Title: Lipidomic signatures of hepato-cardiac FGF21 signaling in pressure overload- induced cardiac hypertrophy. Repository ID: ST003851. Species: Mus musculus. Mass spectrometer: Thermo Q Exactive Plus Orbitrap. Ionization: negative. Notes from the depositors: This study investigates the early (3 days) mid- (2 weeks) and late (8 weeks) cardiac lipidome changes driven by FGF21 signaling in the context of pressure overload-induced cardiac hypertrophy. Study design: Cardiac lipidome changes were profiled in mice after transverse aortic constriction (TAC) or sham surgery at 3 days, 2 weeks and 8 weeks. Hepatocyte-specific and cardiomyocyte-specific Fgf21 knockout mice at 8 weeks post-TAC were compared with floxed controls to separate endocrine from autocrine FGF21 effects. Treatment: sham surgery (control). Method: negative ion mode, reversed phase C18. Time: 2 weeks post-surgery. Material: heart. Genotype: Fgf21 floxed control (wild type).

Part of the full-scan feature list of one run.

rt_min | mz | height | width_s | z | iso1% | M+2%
7.03 | 206.988 | 8.1e4 | 9 | - | - | -
7.03 | 403.022 | 8.0e4 | 4 | - | - | -
7.03 | 365.025 | 7.3e4 | 7 | - | - | -
7.03 | 503.054 | 7.0e4 | 7 | - | - | -
7.03 | 545.043 | 7.0e4 | 3 | - | - | -
7.03 | 691.042 | 6.9e4 | 6 | - | - | -
7.03 | 439.003 | 6.8e4 | 4 | - | - | -
7.03 | 264.991 | 6.6e4 | 6 | - | - | -
7.03 | 493.050 | 6.5e4 | 8 | - | - | -
7.03 | 563.016 | 6.5e4 | 8 | - | - | -
7.03 | 305.003 | 6.5e4 | 6 | - | - | -
7.03 | 665.044 | 6.2e4 | 9 | - | - | -
7.04 | 559.041 | 1.1e5 | 7 | - | - | -
7.04 | 477.038 | 9.8e4 | 10 | - | - | -
7.04 | 846.439 | 9.3e4 | 4 | - | - | -
7.04 | 397.031 | 8.7e4 | 7 | - | - | -
7.04 | 495.029 | 8.5e4 | 6 | - | - | -
7.04 | 747.567 | 8.3e4 | 4 | - | - | -
7.04 | 154.991 | 7.5e4 | 7 | - | - | -
7.04 | 595.022 | 6.2e4 | 7 | - | - | -
7.06 | 485.025 | 1.0e5 | 8 | - | - | -
7.06 | 579.028 | 8.7e4 | 5 | - | - | -
7.06 | 549.037 | 8.5e4 | 6 | - | - | -
7.06 | 529.031 | 8.4e4 | 9 | - | - | -
7.06 | 235.000 | 8.3e4 | 10 | - | - | -
7.06 | 299.016 | 8.2e4 | 17 | - | - | -
7.06 | 463.003 | 8.0e4 | 13 | - | - | -
7.06 | 212.910 | 7.6e4 | 10 | - | - | -
7.06 | 593.026 | 6.6e4 | 6 | - | - | -
7.06 | 170.990 | 6.4e4 | 9 | - | - | -
7.07 | 820.424 | 1.6e5 | 6 | 1 | 71 | -
7.07 | 792.555 | 1.5e5 | 8 | 1 | 53 | -
7.07 | 1001.506 | 1.1e5 | 9 | - | - | -
7.07 | 513.019 | 1.0e5 | 7 | - | - | -
7.07 | 433.012 | 9.4e4 | 7 | - | - | -
7.07 | 966.554 | 8.2e4 | 4 | - | - | -
7.07 | 611.034 | 8.1e4 | 61 | - | - | -
7.07 | 631.041 | 7.4e4 | 6 | - | - | -
7.07 | 164.996 | 7.2e4 | 8 | - | - | -
7.07 | 230.988 | 7.1e4 | 6 | - | - | -
